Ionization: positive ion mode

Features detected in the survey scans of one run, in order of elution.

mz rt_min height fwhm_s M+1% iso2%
159.975 13.61 6.1e0 6 - -
291.897 13.61 4.8e0 5 - -
494.505 13.61 2.0e0 4 - -
102.506 13.61 4.1e0 2 - -
112.970 13.62 5.6e0 4 - -
100.012 13.63 2.4e1 16 - -
399.313 13.63 1.0e1 3 - -
140.958 13.63 9.4e0 6 - -
431.818 13.63 2.0e0 5 - -
241.884 13.64 2.7e1 5 - -
142.993 13.64 1.9e1 8 - -
111.719 13.64 4.1e0 4 - -
166.996 13.64 3.0e0 4 - -
111.938 13.64 3.0e0 3 - -
554.468 13.64 3.0e0 4 - -
510.513 13.64 2.0e0 6 - -
110.020 13.65 3.0e1 24 - -
137.973 13.65 1.1e1 4 - -
790.604 13.65 8.1e0 4 - -
116.974 13.65 4.1e0 6 - -
591.570 13.65 3.0e0 3 - -
284.917 13.66 1.9e1 4 - -
154.970 13.66 1.3e1 5 - -
101.011 13.66 1.2e1 6 - -
179.072 13.67 6.1e0 3 - -
465.406 13.67 3.0e0 5 - -
128.952 13.68 1.2e1 4 - -
183.970 13.68 1.1e1 7 - -
111.920 13.68 4.1e0 6 - -
110.951 13.68 3.0e0 4 - -
715.201 13.69 7.1e0 5 - -
604.590 13.69 4.1e0 3 - -
102.130 13.70 5.1e0 6 - -
113.969 13.72 2.1e1 3 - -
512.405 13.72 7.1e0 5 - -
100.961 13.72 6.1e0 4 - -
130.968 13.72 6.1e0 5 - -
112.080 13.72 4.9e0 3 - -
195.997 13.72 9.1e0 7 - -
145.957 13.73 2.5e1 8 - -
465.267 13.74 2.1e1 6 - -
137.966 13.74 1.1e1 5 - -
246.884 13.74 8.1e0 3 - -
102.504 13.74 5.1e0 5 - -
473.368 13.75 6.1e0 3 - -
102.511 13.75 6.1e0 6 - -
247.874 13.75 5.1e0 6 - -
141.960 13.76 2.6e1 5 - -
158.966 13.76 2.0e1 6 - -
101.506 13.76 1.2e1 7 - -
746.585 13.76 1.1e1 7 - -
839.555 13.76 6.1e0 5 - -
468.428 13.76 5.5e0 3 - -
138.979 13.77 1.2e1 6 - -
187.972 13.77 5.1e0 4 - -
716.545 13.77 2.0e0 4 - -
241.889 13.78 2.5e1 15 - -
113.969 13.78 2.6e1 8 - -
165.988 13.78 1.5e1 2 - -
117.961 13.78 1.0e1 5 - -
126.976 13.78 7.1e0 3 - -
102.034 13.78 3.3e0 6 - -
111.480 13.79 3.0e0 6 - -
142.992 13.80 1.8e1 6 - -
154.969 13.80 1.5e1 7 - -
130.958 13.80 8.1e0 4 - -
302.987 13.80 5.6e0 6 - -
790.604 13.81 9.1e0 5 - -
408.359 13.81 7.1e0 4 - -
795.548 13.82 8.1e0 6 - -
149.032 13.82 7.6e0 6 - -
840.563 13.82 4.1e0 4 - -
639.132 13.83 5.1e0 3 - -
100.014 13.84 2.1e1 15 - -
308.884 13.84 3.0e0 5 - -
153.952 13.85 5.1e0 3 - -
188.979 13.85 5.1e0 3 - -
245.885 13.86 1.9e1 3 - -
114.015 13.86 7.7e0 2 - -
239.887 13.87 4.1e0 5 - -
112.084 13.87 3.9e0 4 - -
457.249 13.87 3.0e0 2 - -
166.990 13.88 4.1e0 3 - -
438.354 13.89 5.7e0 3 - -
536.518 13.89 4.1e0 2 - -
141.957 13.89 2.8e1 6 - -
117.964 13.89 1.4e1 4 - -
100.963 13.89 6.1e0 4 - -
111.799 13.89 2.0e0 3 - -
156.992 13.91 8.1e0 4 - -
386.296 13.91 3.0e0 5 - -
112.518 13.92 3.5e1 16 - -
147.956 13.92 5.1e0 3 - -
582.613 13.92 3.0e0 3 - -
510.501 13.93 8.1e0 3 - -
130.973 13.93 7.1e0 4 - -
138.980 13.94 1.1e1 4 - -
491.184 13.94 4.1e0 4 - -
659.626 13.94 4.1e0 4 - -
109.015 13.94 3.0e0 5 - -
158.963 13.95 1.8e1 5 - -
186.983 13.96 3.5e1 9 - -
619.453 13.96 6.1e0 5 - -
145.957 13.97 2.8e1 5 - -
114.017 13.97 1.4e1 3 - -
144.986 13.97 1.3e1 8 - -
117.960 13.97 1.0e1 3 - -
102.084 13.97 5.1e0 2 - -
100.011 13.98 1.8e1 3 - -
113.970 13.98 1.5e1 4 - -
101.967 13.98 7.1e0 4 - -
103.957 13.98 4.1e0 4 - -
113.017 13.99 3.5e1 10 - -
101.072 13.99 2.2e1 22 - -
928.261 13.99 6.1e0 4 - -
112.521 14.00 2.7e1 3 - -
182.201 14.00 6.1e0 5 - -
101.010 14.00 1.4e1 5 - -
160.981 14.00 8.1e0 6 - -
167.996 14.00 6.1e0 5 - -
377.328 14.00 4.1e0 3 - -
113.965 14.01 1.9e1 9 - -
110.022 14.01 1.8e1 3 - -
185.991 14.01 1.1e1 4 - -
144.961 14.01 7.0e0 5 - -
137.960 14.01 6.2e0 4 - -
149.016 14.02 6.1e0 4 - -
130.967 14.03 3.0e0 5 - -
112.519 14.04 3.4e1 3 - -
117.959 14.04 1.5e1 3 - -
100.959 14.04 1.0e1 5 - -
531.384 14.04 7.1e0 6 - -
115.964 14.05 2.7e1 5 - -
663.453 14.05 7.1e0 5 - -
483.293 14.05 3.0e0 6 - -
165.994 14.06 1.5e1 4 - -
102.512 14.07 5.1e0 4 - -
154.967 14.08 1.4e1 6 - -
707.486 14.08 9.1e0 6 - -
399.324 14.09 9.1e0 5 - -
279.241 14.11 2.6e1 5 - -
702.542 14.11 8.1e0 6 - -
108.965 14.11 5.1e0 4 - -
282.924 14.11 7.1e0 4 - -
101.073 14.12 1.3e1 3 - -
140.963 14.12 1.2e1 5 - -
101.961 14.12 4.2e0 5 - -
110.020 14.13 2.5e1 31 - -
576.566 14.13 5.1e0 4 - -
115.966 14.14 2.7e1 4 - -
158.967 14.14 2.3e1 7 - -
566.558 14.14 6.1e0 9 - -
223.992 14.16 2.6e1 2 - -
245.886 14.16 2.3e1 3 - -
466.265 14.16 1.9e1 5 - -
790.603 14.16 7.1e0 4 - -
149.031 14.16 4.1e0 3 - -
241.886 14.16 2.2e1 6 - -
101.505 14.16 1.4e1 3 - -
352.326 14.16 1.1e1 4 - -
291.884 14.16 5.4e0 6 - -
702.528 14.17 6.1e0 7 - -
496.441 14.18 7.1e0 8 - -
183.956 14.18 5.1e0 3 - -
165.992 14.19 1.9e1 6 - -
100.012 14.20 1.9e1 6 - -
115.970 14.21 2.5e1 6 - -
100.015 14.21 2.5e1 14 - -
144.987 14.21 2.0e1 7 - -
101.510 14.21 1.4e1 3 - -
156.990 14.21 9.1e0 3 - -
539.196 14.22 2.8e1 8 - -
466.285 14.22 1.7e1 4 - -
113.967 14.22 1.6e1 7 - -
137.964 14.22 1.4e1 2 - -
659.547 14.22 8.1e0 5 - -
113.964 14.23 1.6e1 8 - -
113.018 14.24 3.5e1 19 - -
138.985 14.24 1.6e1 3 - -
101.010 14.24 1.3e1 3 - -
338.350 14.24 1.2e1 4 - -
271.093 14.24 8.1e0 9 - -
270.104 14.26 2.5e1 8 - -
615.484 14.26 8.1e0 3 - -
117.960 14.26 7.1e0 7 - -
101.006 14.27 1.0e1 4 - -
102.129 14.27 1.0e1 5 - -
448.247 14.27 2.2e1 6 - -
114.014 14.27 9.1e0 3 - -
183.971 14.27 9.1e0 7 - -
422.386 14.27 8.1e0 4 - -
101.966 14.27 7.8e0 10 - -
506.470 14.27 7.1e0 8 - -
103.964 14.27 4.1e0 4 - -
466.276 14.28 2.4e1 4 - -
614.494 14.28 8.1e0 3 - -
125.969 14.28 6.1e0 4 - -
453.774 14.28 6.1e0 4 - -
636.632 14.29 6.1e0 4 - -
161.976 14.29 6.1e0 6 - -
111.965 14.29 4.1e0 4 - -
290.618 14.30 8.1e0 2 - -
128.953 14.30 7.3e0 5 - -
570.477 14.31 9.1e0 4 - -
185.992 14.31 9.1e0 4 - -
145.956 14.32 2.4e1 5 - -
101.070 14.32 1.7e1 6 - -
141.986 14.33 3.6e1 4 - -
141.962 14.33 1.7e1 5 - -
245.887 14.34 2.8e1 5 - -
102.125 14.35 1.0e1 6 - -
165.990 14.36 1.9e1 7 - -
313.282 14.36 1.8e1 4 - -
592.585 14.36 8.1e0 6 - -
443.338 14.37 1.6e1 3 - -
286.916 14.37 1.3e1 5 - -
273.183 14.37 5.5e0 6 - -
125.963 14.38 6.1e0 6 - -
270.099 14.38 1.9e1 3 - -
156.997 14.38 1.0e1 10 - -
508.490 14.38 7.2e0 3 - -
188.978 14.38 7.1e0 4 - -
550.540 14.38 7.1e0 4 - -
241.896 14.39 2.4e1 4 - -
101.506 14.40 1.3e1 3 - -
146.981 14.40 9.1e0 3 - -
103.955 14.40 5.1e0 4 - -
619.423 14.40 5.1e0 5 - -
284.913 14.41 2.1e1 5 - -
510.432 14.41 8.1e0 5 - -
658.507 14.41 7.1e0 4 - -
113.520 14.41 6.1e0 4 - -
117.963 14.41 5.2e0 3 - -
115.967 14.42 2.2e1 10 - -
145.958 14.43 2.1e1 5 - -
524.495 14.43 6.1e0 4 - -
223.993 14.43 2.9e1 15 - -
142.993 14.43 2.0e1 3 - -
449.280 14.43 8.1e0 4 - -
663.489 14.43 6.1e0 4 - -
622.635 14.44 6.5e0 5 - -
438.384 14.44 6.1e0 4 - -
505.269 14.45 1.8e1 7 - -
138.974 14.45 1.4e1 3 - -
577.540 14.45 5.1e0 6 - -
443.336 14.48 6.1e0 4 - -
518.473 14.48 5.1e0 6 - -
270.106 14.49 1.4e1 3 - -
338.344 14.49 1.4e1 5 - -
367.181 14.49 1.0e1 3 - -
506.488 14.49 1.1e1 4 - -
313.275 14.50 3.1e1 3 - -
100.959 14.50 1.1e1 7 - -
549.521 14.50 4.1e0 6 - -
542.183 14.52 5.1e0 8 - -
165.993 14.53 2.0e1 6 - -
101.508 14.53 1.1e1 6 - -
183.970 14.53 8.1e0 5 - -
273.164 14.53 8.1e0 4 - -
534.519 14.54 7.7e0 3 - -
113.972 14.54 7.1e0 3 - -
124.963 14.54 5.1e0 7 - -
311.264 14.54 1.8e1 5 - -
302.977 14.54 1.2e1 3 - -
560.529 14.54 8.1e0 4 - -
564.560 14.54 7.1e0 3 - -
125.973 14.55 5.1e0 7 - -
313.279 14.56 2.5e1 9 - -
102.131 14.56 1.1e1 6 - -
539.191 14.57 2.2e1 9 - -
142.989 14.57 1.8e1 5 - -
244.887 14.57 9.9e0 4 - -
102.089 14.58 5.1e0 5 - -
496.479 14.59 1.1e1 4 - -
161.970 14.59 6.1e0 5 - -
223.991 14.60 2.8e1 5 - -
541.200 14.60 1.9e1 3 - -
574.507 14.60 5.1e0 3 - -
576.543 14.60 8.1e0 5 - -
492.464 14.60 7.1e0 3 - -
579.580 14.61 6.4e0 4 - -
256.264 14.62 2.9e1 3 - -
480.443 14.62 8.1e0 6 - -
167.984 14.62 6.1e0 3 - -
580.214 14.62 3.0e0 6 - -
137.968 14.63 1.0e1 6 - -
113.516 14.63 6.1e0 4 - -
654.353 14.65 2.0e1 5 - -
664.687 14.65 7.1e0 4 - -
504.478 14.65 4.1e0 5 - -
144.989 14.65 1.4e1 3 - -
606.613 14.65 1.2e1 5 - -
505.258 14.66 2.4e1 7 - -
156.994 14.66 6.1e0 3 - -
284.917 14.68 3.2e1 9 - -
311.255 14.68 1.4e1 3 - -
512.514 14.68 8.7e0 4 - -
111.975 14.68 3.0e0 5 - -
149.028 14.69 8.1e0 5 - -
393.822 14.69 7.1e0 4 - -
284.922 14.70 3.0e1 5 - -
536.523 14.70 1.2e1 5 - -
542.218 14.70 6.1e0 6 - -
223.998 14.71 2.9e1 2 - -
138.977 14.71 1.3e1 4 - -
634.624 14.71 8.1e0 5 - -
576.549 14.71 7.1e0 4 - -
244.899 14.71 1.6e1 3 - -
578.569 14.73 1.4e1 6 - -
183.969 14.73 8.1e0 6 - -
588.543 14.73 8.1e0 5 - -
158.968 14.74 1.8e1 9 - -
466.271 14.74 1.3e1 3 - -
140.958 14.75 7.1e0 4 - -
494.489 14.76 1.2e1 4 - -
246.890 14.76 7.0e0 4 - -
520.480 14.76 1.1e1 5 - -
100.953 14.76 6.5e0 5 - -
604.590 14.77 1.1e1 4 - -
516.474 14.77 5.1e0 6 - -
676.674 14.78 6.1e0 3 - -
636.650 14.79 1.5e1 7 - -
521.492 14.79 8.1e0 3 - -
443.341 14.79 4.1e0 5 - -
595.606 14.79 4.1e0 4 - -
648.657 14.80 9.1e0 4 - -
154.968 14.80 7.9e0 5 - -
581.602 14.80 6.1e0 6 - -
112.090 14.80 6.1e0 14 - -
142.992 14.81 2.0e1 5 - -
522.500 14.82 1.4e1 6 - -
524.519 14.82 1.3e1 5 - -
605.566 14.82 6.1e0 2 - -
258.893 14.82 5.1e0 3 - -
313.276 14.82 2.3e1 10 - -
338.345 14.82 1.1e1 5 - -
560.524 14.82 1.0e1 5 - -
650.649 14.82 6.2e0 6 - -
471.475 14.82 4.1e0 6 - -
584.635 14.83 7.1e0 4 - -
179.997 14.83 4.1e0 6 - -
286.907 14.84 1.9e1 7 - -
101.008 14.84 1.3e1 4 - -
102.128 14.84 1.1e1 7 - -
481.470 14.84 8.1e0 7 - -
618.593 14.85 1.0e1 4 - -
507.479 14.85 9.1e0 4 - -
125.982 14.85 7.1e0 5 - -
685.147 14.85 5.1e0 3 - -
508.493 14.86 2.0e1 4 - -
642.604 14.86 7.2e0 3 - -
593.569 14.86 7.1e0 8 - -
160.985 14.86 6.1e0 4 - -
582.570 14.87 1.3e1 3 - -
291.900 14.87 8.1e0 3 - -
140.467 14.87 6.1e0 4 - -
241.889 14.88 2.7e1 7 - -
548.520 14.88 9.1e0 4 - -
617.604 14.88 5.1e0 5 - -
224.990 14.89 9.1e0 6 - -
603.572 14.89 5.1e0 5 - -
672.621 14.89 5.1e0 6 - -
114.018 14.90 1.7e1 5 - -
454.437 14.90 6.1e0 5 - -
649.670 14.90 4.1e0 8 - -
546.504 14.91 1.9e1 4 - -
510.506 14.91 1.9e1 5 - -
675.646 14.91 5.1e0 3 - -
520.493 14.92 2.4e1 7 - -
285.912 14.92 9.2e0 6 - -
590.572 14.92 9.1e0 3 - -
109.517 14.92 5.1e0 6 - -
690.661 14.93 1.0e1 7 - -
288.903 14.93 6.1e0 2 - -
272.902 14.93 6.1e0 3 - -
111.844 14.93 3.1e0 3 - -
566.573 14.93 1.7e1 9 - -
622.639 14.93 1.5e1 6 - -
525.519 14.93 8.1e0 4 - -
101.012 14.94 1.8e1 4 - -
286.914 14.95 2.4e1 5 - -
496.488 14.95 1.4e1 6 - -
518.479 14.95 1.1e1 5 - -
111.480 14.95 6.8e0 4 - -
628.574 14.95 6.1e0 4 - -
662.661 14.96 1.5e1 4 - -
282.915 14.96 8.1e0 4 - -
514.529 14.96 4.3e0 4 - -
102.129 14.97 1.3e1 4 - -
607.594 14.97 9.1e0 6 - -
569.479 14.97 4.1e0 5 - -
127.976 14.97 4.1e0 6 - -
110.518 14.98 6.1e0 4 - -
158.964 14.98 2.0e1 4 - -
512.530 14.98 1.4e1 6 - -
538.531 14.99 1.6e1 5 - -
101.509 15.00 2.4e1 6 - -
167.989 15.00 2.0e1 3 - -
156.989 15.00 1.6e1 4 - -
102.509 15.00 1.3e1 9 - -
